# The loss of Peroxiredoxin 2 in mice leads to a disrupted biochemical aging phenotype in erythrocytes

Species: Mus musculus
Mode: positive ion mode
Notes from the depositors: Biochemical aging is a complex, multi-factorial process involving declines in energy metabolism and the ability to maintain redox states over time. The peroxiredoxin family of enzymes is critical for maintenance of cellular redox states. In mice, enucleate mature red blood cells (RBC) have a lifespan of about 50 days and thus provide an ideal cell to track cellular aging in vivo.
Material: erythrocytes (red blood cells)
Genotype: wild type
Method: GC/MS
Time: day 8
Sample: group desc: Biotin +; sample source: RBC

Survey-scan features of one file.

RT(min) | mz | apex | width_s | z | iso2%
9.73 | 89.1 | 2.9e5 | 1 | - | -
9.73 | 58.1 | 2.9e5 | 1 | - | -
9.73 | 267.8 | 2.6e5 | 1 | - | -
9.73 | 268.5 | 2.5e5 | 1 | - | -
9.73 | 84.1 | 2.5e5 | 1 | - | -
9.73 | 171.1 | 2.4e5 | 1 | - | -
9.73 | 53.1 | 2.2e5 | 1 | - | -
9.73 | 68.0 | 2.1e5 | 1 | - | -
9.73 | 159.2 | 2.1e5 | 1 | - | -
9.73 | 127.2 | 2.0e5 | 2 | - | -
9.73 | 99.1 | 2.0e5 | 1 | - | -
9.73 | 266.8 | 1.8e5 | 1 | - | -
9.73 | 111.1 | 1.7e5 | 1 | - | -
9.73 | 257.2 | 1.7e5 | 1 | 1 | -
9.73 | 241.2 | 1.7e5 | 1 | - | -
9.73 | 60.2 | 1.6e5 | 1 | - | -
9.73 | 85.3 | 1.5e5 | 1 | - | -
9.73 | 96.1 | 1.4e5 | 2 | - | -
9.73 | 286.3 | 1.4e5 | 1 | - | -
9.73 | 93.0 | 1.4e5 | 2 | - | -
9.73 | 79.1 | 1.3e5 | 1 | - | -
9.73 | 157.2 | 1.3e5 | 1 | - | -
9.73 | 109.1 | 1.3e5 | 1 | - | -
9.73 | 265.7 | 1.2e5 | 1 | - | -
9.73 | 188.2 | 1.1e5 | 1 | - | -
9.73 | 112.1 | 1.1e5 | 1 | - | -
9.73 | 229.3 | 9.9e4 | 1 | 1 | -
9.73 | 199.4 | 9.7e4 | 1 | - | -
9.73 | 94.3 | 8.8e4 | 1 | - | -
9.73 | 91.1 | 8.4e4 | 2 | - | -
9.73 | 197.4 | 7.8e4 | 2 | - | -
9.73 | 102.3 | 7.4e4 | 1 | - | -
9.73 | 215.2 | 7.1e4 | 1 | - | -
9.73 | 80.1 | 7.0e4 | 1 | - | -
9.73 | 140.1 | 6.8e4 | 1 | - | -
9.73 | 251.0 | 6.4e4 | 1 | 1 | -
9.73 | 113.5 | 6.3e4 | 2 | - | -
9.73 | 54.1 | 2.9e5 | 1 | - | -
9.73 | 187.3 | 2.4e5 | 1 | - | -
9.73 | 101.0 | 1.5e5 | 1 | - | -
9.73 | 86.1 | 1.4e5 | 2 | - | -
9.73 | 88.0 | 9.0e4 | 1 | - | -
9.73 | 285.0 | 7.2e4 | 2 | - | -
9.73 | 213.3 | 6.9e4 | 2 | - | -
9.73 | 287.2 | 6.6e4 | 2 | - | -
9.73 | 193.2 | 6.1e4 | 2 | - | -
9.74 | 281.1 | 1.3e5 | 2 | - | -
9.75 | 300.1 | 2.9e5 | 1 | 1 | -
9.75 | 148.2 | 1.1e5 | 3 | - | -
9.75 | 314.9 | 6.8e4 | 2 | - | -
9.75 | 296.5 | 6.5e4 | 1 | - | -
9.75 | 103.1 | 1.4e5 | 1 | - | -
9.75 | 211.1 | 1.0e5 | 2 | - | -
9.75 | 209.1 | 9.9e4 | 3 | - | -
9.75 | 328.2 | 7.5e4 | 1 | 1 | -
9.75 | 341.2 | 6.7e4 | 1 | - | -
9.75 | 387.3 | 6.6e4 | 1 | - | -
9.76 | 315.4 | 9.8e4 | 2 | 1 | 17
9.76 | 149.1 | 7.0e4 | 2 | - | -
9.77 | 76.3 | 6.6e4 | 2 | - | -
9.78 | 206.4 | 1.1e5 | 3 | - | -
9.78 | 193.2 | 1.1e5 | 1 | - | -
9.80 | 217.2 | 2.3e5 | 1 | 1 | 18
9.80 | 191.0 | 9.4e4 | 2 | - | -
9.81 | 146.4 | 1.1e5 | 5 | - | -
9.82 | 72.2 | 1.5e5 | 3 | - | -
9.84 | 331.2 | 2.9e5 | 2 | - | -
9.84 | 269.1 | 1.4e5 | 2 | - | -
9.84 | 332.1 | 1.3e5 | 1 | - | -
9.84 | 346.1 | 1.2e5 | 2 | - | -
9.84 | 268.2 | 7.0e4 | 2 | - | -
9.84 | 300.3 | 6.3e4 | 2 | - | -
9.84 | 149.1 | 1.4e5 | 2 | - | -
9.84 | 252.1 | 1.2e5 | 2 | - | -
9.84 | 195.3 | 9.4e4 | 2 | - | -
9.84 | 223.0 | 8.8e4 | 1 | - | -
9.84 | 165.3 | 8.1e4 | 2 | - | -
9.84 | 118.8 | 7.5e4 | 2 | - | -
9.84 | 163.1 | 6.5e4 | 1 | - | -
9.85 | 148.2 | 1.3e5 | 3 | - | -
9.85 | 245.2 | 1.3e5 | 1 | - | -
9.85 | 128.1 | 1.1e5 | 1 | - | -
9.85 | 194.9 | 9.8e4 | 2 | - | -
9.85 | 246.3 | 8.8e4 | 1 | - | -
9.85 | 218.1 | 8.7e4 | 2 | - | -
9.85 | 131.2 | 7.4e4 | 4 | - | -
9.85 | 66.0 | 7.1e4 | 2 | - | -
9.85 | 145.8 | 6.7e4 | 3 | - | -
9.85 | 74.1 | 2.0e5 | 1 | - | -
9.85 | 153.9 | 8.1e4 | 2 | - | -
9.85 | 129.2 | 7.7e4 | 1 | - | -
9.85 | 91.2 | 7.4e4 | 3 | - | -
9.85 | 130.5 | 7.3e4 | 2 | - | -
9.85 | 59.2 | 6.7e4 | 2 | - | -
9.85 | 145.3 | 6.7e4 | 2 | - | -
9.85 | 115.1 | 6.4e4 | 2 | - | -
9.86 | 133.1 | 1.2e5 | 7 | - | -
9.86 | 132.1 | 6.5e4 | 2 | - | -
9.86 | 143.2 | 6.4e4 | 2 | - | -
9.86 | 299.2 | 1.8e5 | 2 | 1 | -
9.86 | 206.5 | 1.1e5 | 2 | - | -
9.87 | 315.2 | 1.5e5 | 3 | - | -
9.87 | 193.2 | 6.6e4 | 1 | - | -
9.87 | 71.2 | 6.3e4 | 2 | - | -
9.87 | 298.7 | 7.7e4 | 5 | - | -
9.88 | 298.2 | 7.0e4 | 2 | - | -
9.91 | 96.0 | 6.1e4 | 5 | - | -
9.92 | 281.2 | 9.3e4 | 3 | - | -
9.94 | 72.2 | 9.5e4 | 1 | - | -
9.94 | 147.4 | 1.6e5 | 2 | - | -
9.95 | 146.8 | 1.4e5 | 4 | - | -
9.95 | 177.1 | 6.6e4 | 1 | - | -
9.97 | 133.0 | 7.0e4 | 3 | - | -
9.98 | 96.2 | 8.1e4 | 1 | - | -
9.99 | 299.3 | 7.2e4 | 1 | - | -
9.99 | 194.2 | 6.4e4 | 1 | - | -
9.99 | 312.1 | 8.3e4 | 2 | - | -
10.03 | 314.6 | 7.2e4 | 1 | - | -
10.03 | 459.1 | 1.3e5 | 1 | 1 | -
10.04 | 55.1 | 1.6e5 | 1 | - | -
10.04 | 208.1 | 1.6e5 | 2 | - | -
10.04 | 209.2 | 1.4e5 | 2 | - | -
10.04 | 116.1 | 1.4e5 | 1 | - | -
10.04 | 91.2 | 1.3e5 | 2 | - | -
10.04 | 144.9 | 1.2e5 | 2 | - | -
10.04 | 169.1 | 8.6e4 | 1 | - | -
10.04 | 193.1 | 8.6e4 | 1 | - | -
10.04 | 341.1 | 8.2e4 | 1 | 1 | 27
10.04 | 99.0 | 8.2e4 | 1 | - | -
10.04 | 175.4 | 8.2e4 | 2 | - | -
10.04 | 124.0 | 7.8e4 | 2 | - | -
10.04 | 137.3 | 7.5e4 | 2 | - | -
10.04 | 119.3 | 7.3e4 | 2 | - | -
10.04 | 329.4 | 7.3e4 | 1 | - | -
10.04 | 253.1 | 7.2e4 | 1 | - | -
10.04 | 143.1 | 7.2e4 | 2 | - | -
10.04 | 98.2 | 6.3e4 | 2 | - | -
10.04 | 285.1 | 6.3e4 | 1 | - | -
10.04 | 215.2 | 2.9e5 | 1 | - | -
10.04 | 127.1 | 2.9e5 | 1 | - | -
10.04 | 58.1 | 2.5e5 | 1 | - | -
10.04 | 149.2 | 2.4e5 | 1 | 1 | 15
10.04 | 203.1 | 2.4e5 | 1 | - | -
10.04 | 117.0 | 2.3e5 | 2 | - | -
10.04 | 77.1 | 1.9e5 | 2 | - | -
10.04 | 160.1 | 1.8e5 | 2 | - | -
10.04 | 328.1 | 1.8e5 | 1 | - | -
10.04 | 89.0 | 1.7e5 | 1 | - | -
10.04 | 115.1 | 1.7e5 | 1 | - | -
10.04 | 210.2 | 1.6e5 | 2 | - | -
10.04 | 223.5 | 1.6e5 | 2 | - | -
10.04 | 196.1 | 1.5e5 | 1 | - | -
10.04 | 70.1 | 1.4e5 | 2 | - | -
10.04 | 102.1 | 1.4e5 | 2 | - | -
10.04 | 212.1 | 1.4e5 | 1 | - | -
10.04 | 315.4 | 1.4e5 | 2 | - | -
10.04 | 213.1 | 1.3e5 | 1 | - | -
10.04 | 303.2 | 1.3e5 | 1 | - | -
10.04 | 70.9 | 1.3e5 | 3 | - | -
10.04 | 298.4 | 1.2e5 | 2 | - | -
10.04 | 238.2 | 1.2e5 | 1 | - | -
10.04 | 163.1 | 1.2e5 | 1 | - | -
10.04 | 57.1 | 1.2e5 | 1 | - | -
10.04 | 126.0 | 1.1e5 | 2 | - | -
10.04 | 176.1 | 9.7e4 | 1 | - | -
10.04 | 63.2 | 9.2e4 | 1 | - | -
10.04 | 90.2 | 9.0e4 | 1 | - | -
10.04 | 60.2 | 8.8e4 | 1 | - | -
10.04 | 61.1 | 8.4e4 | 1 | - | -
10.04 | 69.0 | 8.0e4 | 2 | - | -
10.04 | 195.1 | 8.0e4 | 1 | - | -
10.04 | 188.1 | 7.6e4 | 1 | - | -
10.04 | 174.1 | 7.6e4 | 1 | - | -
10.04 | 158.2 | 7.5e4 | 1 | - | -
10.04 | 240.2 | 7.3e4 | 2 | - | -
10.04 | 118.1 | 7.2e4 | 2 | - | -
10.04 | 138.2 | 7.2e4 | 1 | - | -
10.04 | 159.1 | 6.3e4 | 1 | - | -
10.04 | 65.1 | 6.1e4 | 2 | - | -
10.04 | 304.0 | 6.1e4 | 1 | - | -
10.04 | 71.4 | 2.2e5 | 2 | - | -
10.04 | 191.1 | 1.7e5 | 3 | - | -
10.04 | 145.3 | 1.6e5 | 2 | - | -
10.04 | 86.2 | 1.0e5 | 2 | - | -
10.04 | 56.1 | 8.4e4 | 1 | - | -
10.04 | 161.3 | 6.8e4 | 2 | - | -
10.04 | 93.1 | 6.7e4 | 2 | - | -
10.04 | 205.1 | 6.2e4 | 2 | - | -
10.04 | 118.8 | 6.1e4 | 2 | - | -
10.05 | 51.1 | 8.6e4 | 1 | - | -
10.05 | 595.5 | 8.0e4 | 2 | - | -
10.05 | 177.1 | 7.0e4 | 2 | - | -
10.06 | 206.4 | 1.3e5 | 2 | - | -
10.07 | 265.1 | 1.8e5 | 1 | 1 | 29
10.08 | 96.1 | 6.7e4 | 6 | - | -
10.09 | 205.7 | 8.8e4 | 3 | - | -
10.12 | 206.4 | 7.3e4 | 1 | - | -
10.12 | 257.2 | 1.1e5 | 1 | 1 | -
10.12 | 55.2 | 7.1e4 | 1 | - | -
10.12 | 241.2 | 8.2e4 | 1 | - | -
10.13 | 72.3 | 1.2e5 | 2 | - | -
10.13 | 174.2 | 1.2e5 | 1 | - | -
10.13 | 74.1 | 1.0e5 | 1 | - | -
10.13 | 200.3 | 7.4e4 | 1 | - | -
10.16 | 206.0 | 6.3e4 | 1 | - | -
10.17 | 157.1 | 9.0e4 | 1 | 1 | -
10.17 | 72.1 | 7.1e4 | 1 | - | -
10.17 | 142.1 | 7.6e4 | 1 | - | -
10.20 | 72.5 | 1.3e5 | 2 | - | -
10.20 | 146.6 | 1.3e5 | 2 | - | -
10.23 | 149.1 | 7.0e4 | 2 | - | -
10.24 | 206.5 | 1.8e5 | 1 | - | -
10.24 | 96.1 | 9.3e4 | 2 | - | -
10.24 | 209.1 | 7.9e4 | 2 | - | -
10.25 | 77.0 | 9.8e4 | 3 | - | -
10.26 | 281.2 | 1.2e5 | 3 | - | -
10.27 | 72.4 | 9.1e4 | 2 | - | -
10.27 | 146.2 | 6.4e4 | 2 | - | -
10.28 | 191.1 | 8.8e4 | 2 | - | -
10.28 | 205.4 | 6.2e4 | 2 | - | -
10.30 | 148.1 | 7.6e4 | 3 | - | -
10.32 | 96.0 | 1.0e5 | 2 | - | -
10.32 | 147.3 | 1.3e5 | 2 | - | -
10.33 | 75.3 | 9.9e4 | 1 | - | -
10.34 | 146.5 | 1.1e5 | 1 | - | -
10.34 | 129.1 | 9.0e4 | 1 | 1 | -
10.34 | 72.2 | 8.1e4 | 3 | - | -
10.34 | 191.6 | 6.8e4 | 1 | - | -
10.34 | 75.0 | 2.1e5 | 2 | - | -
10.34 | 285.5 | 1.1e5 | 1 | 1 | -
10.34 | 117.1 | 9.0e4 | 2 | - | -
10.34 | 74.3 | 6.5e4 | 2 | - | -
10.35 | 72.6 | 1.3e5 | 2 | - | -
10.39 | 209.2 | 8.4e4 | 6 | - | -
10.40 | 72.3 | 6.4e4 | 2 | - | -
10.41 | 133.1 | 6.2e4 | 2 | - | -
10.42 | 404.8 | 7.7e4 | 2 | - | -
10.42 | 327.1 | 2.5e5 | 1 | 1 | 19
10.42 | 405.2 | 1.5e5 | 1 | 1 | 26
10.42 | 156.1 | 9.0e4 | 2 | - | -
10.42 | 253.1 | 8.8e4 | 2 | 1 | -
10.42 | 156.6 | 7.9e4 | 2 | - | -
10.43 | 281.2 | 9.4e4 | 2 | - | -
10.43 | 69.1 | 7.3e4 | 2 | - | -
10.44 | 148.2 | 8.6e4 | 3 | - | -
10.45 | 149.1 | 1.1e5 | 1 | - | -
10.45 | 191.3 | 7.9e4 | 2 | - | -
10.49 | 208.1 | 1.5e5 | 4 | - | -
10.49 | 72.2 | 7.0e4 | 3 | - | -
10.49 | 209.2 | 7.0e4 | 1 | - | -
10.52 | 188.2 | 1.0e5 | 1 | - | -
10.53 | 74.2 | 8.4e4 | 3 | - | -
10.55 | 206.0 | 6.3e4 | 4 | - | -
10.55 | 191.2 | 1.4e5 | 1 | 1 | -
10.57 | 75.1 | 1.2e5 | 4 | - | -
10.59 | 146.5 | 7.9e4 | 2 | - | -
10.59 | 209.1 | 8.4e4 | 2 | - | -
10.59 | 96.1 | 7.5e4 | 1 | - | -
10.61 | 90.2 | 1.1e5 | 2 | - | -
10.61 | 55.1 | 2.1e5 | 1 | - | -
10.61 | 77.1 | 1.7e5 | 2 | - | -
10.61 | 65.0 | 1.5e5 | 1 | - | -
10.61 | 105.4 | 1.2e5 | 2 | - | -
10.61 | 71.1 | 1.1e5 | 2 | - | -
10.61 | 69.1 | 1.0e5 | 1 | - | -
10.61 | 117.0 | 1.0e5 | 1 | - | -
10.61 | 247.3 | 8.7e4 | 1 | - | -
10.61 | 56.1 | 7.2e4 | 2 | - | -
10.61 | 85.2 | 6.4e4 | 1 | - | -
10.62 | 133.2 | 2.9e5 | 1 | - | -
10.62 | 105.1 | 2.7e5 | 2 | 1 | 14
10.62 | 78.1 | 1.7e5 | 1 | - | -
10.62 | 104.1 | 1.6e5 | 1 | - | -
10.62 | 106.0 | 1.1e5 | 1 | - | -
10.62 | 119.0 | 1.1e5 | 2 | - | -
10.62 | 79.1 | 1.0e5 | 1 | - | -
10.62 | 134.2 | 8.6e4 | 2 | - | -
10.62 | 120.1 | 8.5e4 | 2 | - | -
10.62 | 53.1 | 8.3e4 | 1 | - | -
10.62 | 148.2 | 7.6e4 | 2 | - | -
10.62 | 132.4 | 6.2e4 | 1 | - | -
10.62 | 72.3 | 9.4e4 | 2 | - | -
10.62 | 89.3 | 7.7e4 | 2 | - | -
10.64 | 206.4 | 7.0e4 | 6 | - | -
10.64 | 281.1 | 1.0e5 | 3 | - | -
10.67 | 149.2 | 6.7e4 | 1 | - | -
10.67 | 72.8 | 1.4e5 | 2 | - | -
10.69 | 68.9 | 6.1e4 | 2 | - | -
10.70 | 205.5 | 7.4e4 | 1 | - | -
10.71 | 69.1 | 6.6e4 | 1 | - | -
10.74 | 206.6 | 1.2e5 | 2 | - | -
10.74 | 175.1 | 1.8e5 | 2 | - | -
10.74 | 318.3 | 1.7e5 | 2 | - | -
10.74 | 146.3 | 1.3e5 | 2 | - | -
10.74 | 200.2 | 1.3e5 | 1 | - | -
10.74 | 319.3 | 1.1e5 | 1 | - | -
10.74 | 191.2 | 1.1e5 | 2 | 1 | -
10.74 | 316.4 | 8.7e4 | 1 | - | -
10.74 | 115.1 | 7.3e4 | 1 | - | -
10.74 | 86.0 | 6.7e4 | 2 | - | -
10.74 | 69.1 | 6.3e4 | 2 | - | -
10.74 | 128.1 | 2.2e5 | 1 | 1 | 28
10.74 | 75.1 | 2.2e5 | 2 | - | -
10.74 | 175.3 | 2.1e5 | 2 | 1 | -
10.74 | 230.2 | 2.0e5 | 1 | - | -
10.74 | 74.1 | 1.7e5 | 1 | - | -
10.74 | 100.1 | 1.0e5 | 1 | - | -
10.74 | 173.2 | 9.7e4 | 1 | - | -
10.74 | 86.2 | 9.6e4 | 2 | - | -
10.74 | 218.2 | 8.6e4 | 1 | - | -
10.74 | 133.2 | 8.5e4 | 2 | - | -
10.74 | 102.1 | 8.3e4 | 1 | - | -
10.74 | 87.9 | 8.1e4 | 2 | - | -
10.74 | 55.1 | 7.2e4 | 2 | - | -
10.74 | 59.0 | 7.0e4 | 3 | - | -
10.74 | 148.1 | 6.9e4 | 3 | - | -
10.74 | 154.1 | 6.9e4 | 1 | - | -
10.74 | 57.1 | 6.8e4 | 2 | - | -
10.74 | 84.1 | 6.7e4 | 1 | - | -
10.74 | 149.1 | 6.7e4 | 2 | - | -
10.75 | 208.1 | 1.7e5 | 2 | - | -
10.78 | 206.1 | 6.4e4 | 3 | - | -
10.79 | 209.1 | 7.6e4 | 2 | - | -
10.79 | 117.1 | 6.4e4 | 1 | - | -
10.79 | 56.1 | 6.2e4 | 1 | - | -
10.80 | 55.1 | 6.8e4 | 1 | - | -
10.80 | 243.3 | 6.2e4 | 1 | - | -
10.85 | 148.1 | 7.2e4 | 3 | - | -
10.86 | 280.9 | 1.0e5 | 2 | - | -
10.88 | 72.2 | 7.3e4 | 2 | - | -
10.89 | 96.1 | 9.3e4 | 2 | - | -
10.89 | 191.1 | 7.4e4 | 3 | - | -
10.89 | 209.0 | 1.0e5 | 2 | - | -
10.91 | 146.3 | 7.8e4 | 1 | - | -
10.93 | 206.6 | 1.9e5 | 1 | - | -
10.93 | 205.1 | 7.5e4 | 1 | - | -
10.94 | 69.0 | 7.1e4 | 1 | - | -
10.94 | 146.9 | 1.2e5 | 1 | - | -
10.97 | 149.1 | 1.3e5 | 1 | - | -
10.98 | 93.1 | 8.0e4 | 1 | - | -
10.99 | 282.3 | 7.7e4 | 1 | - | -
10.99 | 209.3 | 7.5e4 | 2 | - | -
11.01 | 191.1 | 6.7e4 | 3 | - | -
11.02 | 281.1 | 1.1e5 | 10 | - | -
11.02 | 133.0 | 1.1e5 | 2 | - | -
11.05 | 146.7 | 1.1e5 | 2 | - | -
11.06 | 281.0 | 1.2e5 | 2 | - | -
11.06 | 77.1 | 9.6e4 | 2 | - | -
11.06 | 208.1 | 1.7e5 | 1 | - | -
11.08 | 72.6 | 8.5e4 | 2 | - | -
11.09 | 206.5 | 1.2e5 | 1 | - | -
11.11 | 146.4 | 8.6e4 | 1 | - | -
11.11 | 74.1 | 7.6e4 | 3 | - | -
11.11 | 69.0 | 6.7e4 | 1 | - | -
11.11 | 86.1 | 6.1e4 | 1 | - | -
11.13 | 96.2 | 7.7e4 | 2 | - | -
11.13 | 209.1 | 8.8e4 | 3 | - | -
11.14 | 267.3 | 6.1e4 | 3 | - | -
11.15 | 282.0 | 6.5e4 | 1 | - | -
11.15 | 281.1 | 1.1e5 | 4 | - | -
11.16 | 191.1 | 7.8e4 | 3 | - | -
11.16 | 96.0 | 7.5e4 | 3 | - | -
11.18 | 72.3 | 8.7e4 | 3 | - | -
11.20 | 125.3 | 8.5e4 | 2 | - | -
11.21 | 147.3 | 2.3e5 | 4 | - | -
11.21 | 206.1 | 8.3e4 | 2 | - | -
11.22 | 280.8 | 7.0e4 | 1 | - | -
11.23 | 206.4 | 9.0e4 | 2 | - | -
11.24 | 205.4 | 7.1e4 | 2 | - | -
11.25 | 148.2 | 7.2e4 | 5 | - | -
11.25 | 299.3 | 6.1e4 | 1 | - | -
11.27 | 191.1 | 9.4e4 | 2 | - | -
11.27 | 74.1 | 7.4e4 | 2 | - | -
11.28 | 281.1 | 1.1e5 | 5 | - | -
11.29 | 209.1 | 8.0e4 | 5 | - | -
11.31 | 93.0 | 6.9e4 | 2 | - | -
11.31 | 149.1 | 6.4e4 | 1 | - | -
11.32 | 146.6 | 1.6e5 | 3 | - | -
11.33 | 206.5 | 1.0e5 | 2 | - | -
11.33 | 86.1 | 1.1e5 | 2 | - | -
11.35 | 148.2 | 8.0e4 | 4 | - | -
11.36 | 269.4 | 6.8e4 | 2 | - | -
11.36 | 131.1 | 2.0e5 | 1 | - | -
11.36 | 69.1 | 1.9e5 | 1 | - | -
11.36 | 72.1 | 1.6e5 | 1 | - | -
11.36 | 133.0 | 1.2e5 | 1 | - | -
11.36 | 56.1 | 8.8e4 | 2 | - | -
11.36 | 115.2 | 7.6e4 | 1 | - | -
11.36 | 299.1 | 7.3e4 | 4 | - | -
11.36 | 116.0 | 7.0e4 | 1 | - | -
11.36 | 83.3 | 6.4e4 | 1 | - | -
11.36 | 201.3 | 6.3e4 | 1 | - | -
11.37 | 74.1 | 2.3e5 | 2 | - | -
11.37 | 312.6 | 1.6e5 | 1 | - | -
11.37 | 57.1 | 1.6e5 | 1 | - | -
11.37 | 130.1 | 9.8e4 | 1 | - | -
11.37 | 146.2 | 8.4e4 | 1 | - | -
11.37 | 71.1 | 8.2e4 | 1 | - | -
11.38 | 191.1 | 7.3e4 | 2 | - | -
11.40 | 206.4 | 8.5e4 | 4 | - | -
